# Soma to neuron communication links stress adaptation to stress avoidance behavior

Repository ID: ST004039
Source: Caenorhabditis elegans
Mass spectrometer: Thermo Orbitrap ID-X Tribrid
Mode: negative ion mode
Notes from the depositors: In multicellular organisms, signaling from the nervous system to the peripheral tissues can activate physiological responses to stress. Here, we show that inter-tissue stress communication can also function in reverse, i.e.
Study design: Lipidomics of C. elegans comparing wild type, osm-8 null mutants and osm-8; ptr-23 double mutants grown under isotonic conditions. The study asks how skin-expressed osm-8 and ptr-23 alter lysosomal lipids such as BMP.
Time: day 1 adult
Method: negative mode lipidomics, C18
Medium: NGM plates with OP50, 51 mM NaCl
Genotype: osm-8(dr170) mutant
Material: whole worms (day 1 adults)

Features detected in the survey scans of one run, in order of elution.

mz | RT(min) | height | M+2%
752.4711 | 4.17 | 1.1e5 | -
618.3774 | 4.17 | 6.2e4 | -
305.1241 | 4.17 | 5.8e4 | -
495.4416 | 4.17 | 4.2e4 | -
284.1220 | 4.17 | 4.0e4 | -
441.2490 | 4.17 | 3.9e4 | -
289.9926 | 4.17 | 3.4e4 | -
569.1367 | 4.19 | 1.2e5 | -
545.3693 | 4.19 | 6.3e4 | -
426.2315 | 4.19 | 4.9e4 | -
844.4964 | 4.19 | 4.0e4 | -
499.2546 | 4.19 | 3.8e4 | -
874.5439 | 4.19 | 3.8e4 | -
445.2804 | 4.19 | 3.6e4 | -
808.4761 | 4.22 | 7.3e4 | -
509.1699 | 4.22 | 5.3e4 | -
297.0974 | 4.22 | 3.9e4 | -
459.2961 | 4.22 | 3.7e4 | -
416.3096 | 4.24 | 1.3e5 | -
473.2746 | 4.24 | 7.1e4 | -
523.4365 | 4.24 | 5.3e4 | -
465.1983 | 4.27 | 2.4e5 | -
527.3587 | 4.27 | 5.2e4 | -
525.2197 | 4.27 | 4.9e4 | -
609.5097 | 4.27 | 4.5e4 | -
309.2797 | 4.27 | 4.3e4 | -
427.2698 | 4.27 | 4.1e4 | -
434.2111 | 4.27 | 3.7e4 | -
415.1606 | 4.27 | 3.4e4 | -
293.0701 | 4.29 | 2.0e5 | -
604.3617 | 4.29 | 1.5e5 | -
398.2333 | 4.29 | 1.0e5 | -
447.1869 | 4.29 | 5.9e4 | -
441.2126 | 4.29 | 4.4e4 | -
898.5436 | 4.29 | 4.2e4 | -
507.2808 | 4.29 | 4.1e4 | -
479.4102 | 4.32 | 8.8e4 | -
886.5439 | 4.32 | 6.3e4 | -
316.1482 | 4.32 | 6.0e4 | -
383.3527 | 4.32 | 4.6e4 | -
509.2602 | 4.32 | 4.5e4 | -
357.2644 | 4.32 | 4.3e4 | -
454.1927 | 4.32 | 4.2e4 | -
499.3274 | 4.32 | 3.8e4 | -
810.4915 | 4.32 | 3.8e4 | -
359.2436 | 4.32 | 3.7e4 | -
515.3222 | 4.32 | 3.6e4 | -
706.4298 | 4.34 | 1.0e5 | -
650.4033 | 4.34 | 9.3e4 | -
339.1810 | 4.34 | 5.0e4 | -
301.0928 | 4.34 | 4.5e4 | -
371.1343 | 4.34 | 4.3e4 | -
288.1169 | 4.34 | 4.2e4 | -
900.5596 | 4.34 | 3.8e4 | -
421.3438 | 4.37 | 2.1e5 | -
473.2835 | 4.37 | 2.0e5 | -
888.5592 | 4.37 | 6.0e4 | -
695.3112 | 4.37 | 5.4e4 | -
537.4522 | 4.37 | 5.0e4 | -
387.2748 | 4.37 | 4.5e4 | -
317.9766 | 4.37 | 4.4e4 | -
517.2288 | 4.37 | 4.3e4 | -
617.3921 | 4.37 | 4.1e4 | -
459.1867 | 4.37 | 4.0e4 | -
376.2053 | 4.37 | 3.4e4 | -
681.2068 | 4.39 | 6.9e4 | -
383.2071 | 4.39 | 4.2e4 | -
575.2706 | 4.39 | 3.9e4 | -
872.5650 | 4.39 | 3.8e4 | -
584.2201 | 4.42 | 1.4e5 | -
635.2171 | 4.42 | 8.0e4 | -
255.2408 | 4.42 | 8.0e4 | -
667.2822 | 4.42 | 7.6e4 | -
459.2422 | 4.42 | 6.4e4 | -
513.3430 | 4.42 | 4.8e4 | -
521.2245 | 4.42 | 4.7e4 | -
796.4763 | 4.42 | 4.1e4 | -
611.4888 | 4.42 | 3.6e4 | -
597.4732 | 4.42 | 3.4e4 | -
288.2923 | 4.44 | 4.8e4 | -
589.3228 | 4.44 | 3.6e4 | -
605.2811 | 4.44 | 3.4e4 | -
409.3683 | 4.47 | 8.1e4 | -
784.4761 | 4.47 | 6.0e4 | -
844.5333 | 4.47 | 4.9e4 | -
376.1691 | 4.47 | 4.1e4 | -
485.3480 | 4.47 | 3.7e4 | -
546.3174 | 4.49 | 1.9e5 | -
387.2513 | 4.49 | 1.8e5 | -
493.2474 | 4.49 | 1.5e5 | -
894.5488 | 4.49 | 8.8e4 | -
433.2261 | 4.49 | 6.5e4 | -
813.4703 | 4.49 | 5.6e4 | -
435.1868 | 4.49 | 5.4e4 | -
311.1135 | 4.49 | 4.2e4 | -
918.5483 | 4.49 | 3.8e4 | -
310.2023 | 4.52 | 5.3e4 | -
643.1555 | 4.52 | 5.2e4 | -
295.1186 | 4.52 | 5.2e4 | -
290.1325 | 4.52 | 4.3e4 | -
437.2028 | 4.52 | 4.1e4 | -
314.0098 | 4.52 | 3.9e4 | -
495.2447 | 4.52 | 3.9e4 | -
321.1918 | 4.52 | 3.6e4 | -
465.1982 | 4.55 | 1.4e5 | -
293.0701 | 4.55 | 1.1e5 | -
327.2903 | 4.55 | 5.7e4 | -
914.5748 | 4.55 | 5.3e4 | -
830.5179 | 4.55 | 4.7e4 | -
432.2318 | 4.55 | 4.7e4 | -
551.2707 | 4.55 | 4.0e4 | -
561.3277 | 4.55 | 3.7e4 | -
548.3332 | 4.57 | 2.0e5 | -
694.4295 | 4.57 | 1.0e5 | -
332.1431 | 4.57 | 6.1e4 | -
798.4919 | 4.57 | 4.4e4 | -
523.4731 | 4.60 | 6.6e4 | -
563.2706 | 4.60 | 4.9e4 | -
591.3021 | 4.60 | 4.8e4 | -
543.2808 | 4.60 | 4.8e4 | -
595.4940 | 4.60 | 4.4e4 | -
436.1821 | 4.60 | 4.2e4 | -
296.2674 | 4.60 | 4.1e4 | -
498.2188 | 4.60 | 3.5e4 | -
424.3874 | 4.62 | 1.4e5 | -
497.4208 | 4.62 | 1.1e5 | -
876.5601 | 4.62 | 9.3e4 | -
832.5337 | 4.62 | 5.5e4 | -
499.3637 | 4.62 | 4.8e4 | -
395.3163 | 4.62 | 4.6e4 | -
355.2486 | 4.62 | 4.3e4 | -
383.3164 | 4.62 | 3.8e4 | -
535.2390 | 4.62 | 3.8e4 | -
479.2131 | 4.62 | 3.7e4 | -
298.2831 | 4.62 | 3.5e4 | -
519.3173 | 4.62 | 3.4e4 | -
577.2328 | 4.65 | 1.9e5 | -
418.3251 | 4.65 | 6.1e4 | -
870.5491 | 4.65 | 5.6e4 | -
454.3979 | 4.65 | 5.2e4 | -
341.1236 | 4.65 | 5.2e4 | -
447.2597 | 4.65 | 5.1e4 | -
491.2130 | 4.65 | 4.8e4 | -
541.3745 | 4.65 | 4.7e4 | -
549.2549 | 4.65 | 4.4e4 | -
441.2491 | 4.65 | 3.7e4 | -
573.3278 | 4.65 | 3.5e4 | -
435.1511 | 4.67 | 1.3e5 | -
910.5440 | 4.67 | 7.5e4 | -
583.3847 | 4.67 | 4.6e4 | -
499.2547 | 4.67 | 3.6e4 | -
515.1262 | 4.70 | 1.2e5 | -
860.5643 | 4.70 | 8.4e4 | -
416.3378 | 4.70 | 6.4e4 | -
590.3821 | 4.70 | 4.6e4 | -
429.2854 | 4.70 | 3.7e4 | -
301.0928 | 4.72 | 4.2e4 | -
303.2328 | 4.75 | 2.0e5 | -
471.3323 | 4.75 | 6.6e4 | -
369.3370 | 4.75 | 5.0e4 | -
473.2025 | 4.75 | 4.5e4 | -
810.4917 | 4.75 | 4.5e4 | -
742.4438 | 4.77 | 1.3e5 | -
259.0821 | 4.82 | 1.3e5 | -
277.1292 | 4.82 | 1.3e5 | -
859.5516 | 4.82 | 1.1e5 | -
454.1926 | 4.82 | 1.1e5 | -
317.1240 | 4.85 | 2.4e5 | -
255.2151 | 4.85 | 1.9e5 | -
453.3946 | 4.85 | 1.8e5 | -
291.1450 | 4.85 | 1.7e5 | -
361.1500 | 4.85 | 1.5e5 | -
397.1862 | 4.85 | 1.5e5 | -
395.1920 | 4.85 | 1.2e5 | -
385.2229 | 4.85 | 1.2e5 | -
271.0824 | 4.85 | 1.1e5 | -
615.4583 | 4.85 | 1.1e5 | -
369.1915 | 4.85 | 1.0e5 | -
874.5799 | 4.85 | 1.0e5 | -
349.1500 | 4.85 | 9.8e4 | -
371.2436 | 4.85 | 9.6e4 | -
529.2652 | 4.85 | 9.0e4 | -
435.2596 | 4.85 | 8.6e4 | -
431.2646 | 4.85 | 7.9e4 | -
507.2808 | 4.85 | 7.9e4 | -
469.2287 | 4.85 | 7.8e4 | -
531.2443 | 4.85 | 7.4e4 | -
391.2333 | 4.85 | 7.4e4 | -
543.2804 | 4.85 | 7.1e4 | -
381.3006 | 4.85 | 6.6e4 | -
485.2754 | 4.85 | 6.5e4 | -
397.2590 | 4.85 | 6.4e4 | -
445.2804 | 4.85 | 5.6e4 | -
433.1125 | 4.87 | 2.4e5 | -
327.1448 | 4.87 | 2.3e5 | -
275.1135 | 4.87 | 2.2e5 | -
433.2439 | 4.87 | 2.1e5 | -
401.2177 | 4.87 | 2.0e5 | -
363.2020 | 4.87 | 1.9e5 | -
501.2417 | 4.87 | 1.9e5 | -
321.1553 | 4.87 | 1.9e5 | -
359.2072 | 4.87 | 1.8e5 | -
571.3846 | 4.87 | 1.8e5 | -
487.2545 | 4.87 | 1.7e5 | -
429.2127 | 4.87 | 1.7e5 | -
432.1925 | 4.87 | 1.6e5 | -
431.1116 | 4.87 | 1.6e5 | -
285.0980 | 4.87 | 1.6e5 | -
449.2389 | 4.87 | 1.5e5 | -
343.1396 | 4.87 | 1.5e5 | -
465.2337 | 4.87 | 1.4e5 | -
515.2490 | 4.87 | 1.4e5 | -
315.1084 | 4.87 | 1.4e5 | -
391.1606 | 4.87 | 1.4e5 | -
418.2158 | 4.87 | 1.4e5 | -
451.2180 | 4.87 | 1.3e5 | -
517.3014 | 4.87 | 1.3e5 | -
347.1344 | 4.87 | 1.3e5 | -
392.1557 | 4.87 | 1.3e5 | -
461.2024 | 4.87 | 1.2e5 | -
408.1503 | 4.87 | 1.2e5 | -
260.1218 | 4.87 | 1.1e5 | -
503.2490 | 4.87 | 1.1e5 | -
495.2253 | 4.87 | 1.0e5 | -
575.3069 | 4.87 | 1.0e5 | -
353.1962 | 4.87 | 1.0e5 | -
627.4135 | 4.87 | 9.6e4 | -
547.3121 | 4.87 | 9.4e4 | -
551.3069 | 4.87 | 9.3e4 | -
507.2444 | 4.87 | 9.2e4 | -
451.2547 | 4.87 | 9.2e4 | -
258.1427 | 4.87 | 8.3e4 | -
399.1657 | 4.87 | 8.3e4 | -
388.2054 | 4.87 | 8.2e4 | -
427.1968 | 4.87 | 7.9e4 | -
496.2393 | 4.87 | 7.8e4 | -
453.2338 | 4.87 | 7.7e4 | -
577.2327 | 4.90 | 2.1e5 | -
581.1914 | 4.90 | 2.1e5 | -
435.2231 | 4.90 | 1.9e5 | -
459.2597 | 4.90 | 1.8e5 | -
371.2072 | 4.90 | 1.8e5 | -
405.2126 | 4.90 | 1.7e5 | -
419.1919 | 4.90 | 1.6e5 | -
261.1341 | 4.90 | 1.4e5 | -
435.3143 | 4.90 | 1.4e5 | -
890.5746 | 4.90 | 1.3e5 | -
494.2237 | 4.90 | 1.2e5 | -
452.1768 | 4.90 | 1.2e5 | -
505.2652 | 4.90 | 1.2e5 | -
533.2599 | 4.90 | 1.2e5 | -
461.2753 | 4.90 | 1.2e5 | -
297.1706 | 4.90 | 1.1e5 | -
349.1863 | 4.90 | 1.0e5 | -
403.1606 | 4.90 | 9.1e4 | -
481.2286 | 4.90 | 9.1e4 | -
315.2175 | 4.90 | 9.0e4 | -
383.1707 | 4.90 | 8.8e4 | -
527.3583 | 4.90 | 7.5e4 | -
360.1742 | 4.90 | 6.8e4 | -
483.3686 | 4.90 | 6.5e4 | -
390.1847 | 4.90 | 6.4e4 | -
467.4102 | 4.90 | 6.3e4 | -
523.2755 | 4.90 | 6.0e4 | -
561.2548 | 4.90 | 5.0e4 | -
466.1925 | 4.92 | 7.5e4 | -
285.9997 | 4.92 | 7.5e4 | -
281.2569 | 4.95 | 2.2e5 | -
491.3586 | 4.95 | 2.2e5 | -
858.5485 | 4.95 | 1.6e5 | -
493.4258 | 4.95 | 9.9e4 | -
397.3319 | 4.95 | 6.1e4 | -
393.1762 | 4.95 | 4.5e4 | -
513.3427 | 4.95 | 3.6e4 | -
445.2543 | 4.98 | 1.6e5 | -
288.2924 | 4.98 | 1.5e5 | -
300.1532 | 4.98 | 5.4e4 | -
479.4100 | 4.98 | 5.1e4 | -
439.3788 | 4.98 | 5.0e4 | -
531.3171 | 4.98 | 4.8e4 | -
603.3017 | 4.98 | 4.4e4 | -
591.3384 | 4.98 | 3.6e4 | -
281.2617 | 5.00 | 1.0e5 | -
437.3996 | 5.00 | 7.8e4 | -
846.5489 | 5.00 | 5.8e4 | -
382.3405 | 5.00 | 3.6e4 | -
762.4915 | 5.00 | 3.6e4 | -
379.2330 | 5.00 | 3.4e4 | -
478.3299 | 5.03 | 1.7e5 | -
772.5125 | 5.03 | 5.8e4 | -
589.3228 | 5.03 | 3.9e4 | -
539.2708 | 5.03 | 3.8e4 | -
341.3057 | 5.03 | 3.6e4 | -
415.3061 | 5.03 | 3.5e4 | -
433.1712 | 5.03 | 3.4e4 | -
509.1701 | 5.05 | 7.1e4 | -
376.2055 | 5.05 | 4.0e4 | -
467.3739 | 5.05 | 3.7e4 | -
483.3325 | 5.05 | 3.5e4 | -
788.5072 | 5.08 | 5.4e4 | -
314.0098 | 5.08 | 4.0e4 | -
872.5645 | 5.10 | 1.7e5 | -
255.2417 | 5.10 | 4.8e4 | -
364.2045 | 5.10 | 3.9e4 | -
499.2909 | 5.10 | 3.4e4 | -
480.3456 | 5.13 | 1.8e5 | -
299.0060 | 5.13 | 6.4e4 | -
381.2068 | 5.15 | 1.2e5 | -
882.5488 | 5.15 | 8.1e4 | -
581.4784 | 5.18 | 4.3e4 | -
834.5493 | 5.18 | 3.8e4 | -
697.3594 | 5.20 | 9.7e4 | -
787.4548 | 5.20 | 5.9e4 | -
383.3527 | 5.23 | 1.2e5 | -
510.3797 | 5.23 | 8.9e4 | -
501.2339 | 5.23 | 8.5e4 | -
325.2747 | 5.23 | 5.2e4 | -
519.2448 | 5.25 | 1.0e5 | -
744.4812 | 5.25 | 5.6e4 | -
367.0886 | 5.25 | 5.1e4 | -
873.5680 | 5.28 | 8.0e4 | -
277.1808 | 5.28 | 5.2e4 | -
343.2849 | 5.28 | 4.0e4 | -
395.3162 | 5.28 | 3.4e4 | -
297.2797 | 5.31 | 2.0e5 | -
551.4678 | 5.31 | 5.5e4 | -
381.0088 | 5.31 | 4.2e4 | -
577.2861 | 5.33 | 6.0e4 | -
453.3583 | 5.33 | 4.3e4 | -
392.2004 | 5.33 | 3.8e4 | -
479.3375 | 5.36 | 1.4e5 | -
613.5411 | 5.36 | 1.2e5 | -
771.5004 | 5.36 | 5.8e4 | -
435.1869 | 5.36 | 4.2e4 | -
557.3328 | 5.36 | 3.4e4 | -
403.3062 | 5.38 | 1.3e5 | -
641.5724 | 5.38 | 1.2e5 | -
387.0258 | 5.38 | 5.8e4 | -
559.3120 | 5.38 | 5.3e4 | -
281.1030 | 5.38 | 4.0e4 | -
459.1868 | 5.38 | 3.8e4 | -
528.2298 | 5.38 | 3.7e4 | -
482.2238 | 5.38 | 3.5e4 | -
257.2120 | 5.38 | 3.4e4 | -
507.2448 | 5.41 | 8.6e4 | -
563.3071 | 5.41 | 3.9e4 | -
515.3587 | 5.41 | 3.8e4 | -
405.2490 | 5.41 | 3.7e4 | -
577.3227 | 5.41 | 3.6e4 | -
509.1701 | 5.43 | 1.8e5 | -
515.3223 | 5.43 | 3.5e4 | -
397.2957 | 5.43 | 3.4e4 | -
459.2961 | 5.43 | 3.4e4 | -
346.2595 | 5.46 | 4.1e4 | -
483.3689 | 5.46 | 3.6e4 | -
357.1186 | 5.46 | 3.5e4 | -
258.0230 | 5.48 | 4.0e4 | -
253.1808 | 5.48 | 3.6e4 | -
870.5490 | 5.48 | 3.5e4 | -
351.2513 | 5.51 | 1.5e5 | -
896.5643 | 5.51 | 1.3e5 | -
878.5538 | 5.51 | 5.5e4 | -
904.5907 | 5.51 | 4.1e4 | -
880.5696 | 5.51 | 3.9e4 | -
541.3742 | 5.51 | 3.6e4 | -
413.3269 | 5.53 | 1.4e5 | -
770.4966 | 5.53 | 1.0e5 | -
425.3057 | 5.53 | 5.4e4 | -
497.3482 | 5.53 | 4.0e4 | -
529.3015 | 5.53 | 3.5e4 | -
505.2287 | 5.56 | 5.6e4 | -
860.5648 | 5.58 | 2.2e5 | -
317.9766 | 5.58 | 4.9e4 | -
844.5696 | 5.58 | 4.6e4 | -
377.2678 | 5.58 | 4.3e4 | -
575.3433 | 5.58 | 4.3e4 | -
448.2267 | 5.61 | 4.4e4 | -
462.2423 | 5.61 | 4.1e4 | -
283.2774 | 5.61 | 3.9e4 | -
290.1324 | 5.61 | 3.9e4 | -
313.0783 | 5.63 | 9.3e4 | -
455.3739 | 5.63 | 3.9e4 | -
302.1690 | 5.63 | 3.4e4 | -
577.2330 | 5.66 | 1.8e5 | -
369.3007 | 5.69 | 1.7e5 | -
355.3214 | 5.69 | 1.1e5 | -
254.2205 | 5.69 | 3.7e4 | -
573.3275 | 5.69 | 3.5e4 | -
832.5123 | 5.74 | 7.2e4 | -
842.5540 | 5.74 | 6.8e4 | -
395.3528 | 5.74 | 5.9e4 | -
794.4987 | 5.74 | 5.7e4 | -
283.2539 | 5.76 | 1.1e5 | -
776.4858 | 5.76 | 4.0e4 | -
898.5795 | 5.79 | 5.3e4 | -
469.2439 | 5.79 | 4.3e4 | -
537.2551 | 5.79 | 3.7e4 | -
369.2279 | 5.79 | 3.6e4 | -
528.2294 | 5.79 | 3.5e4 | -
459.2701 | 5.81 | 7.7e4 | -
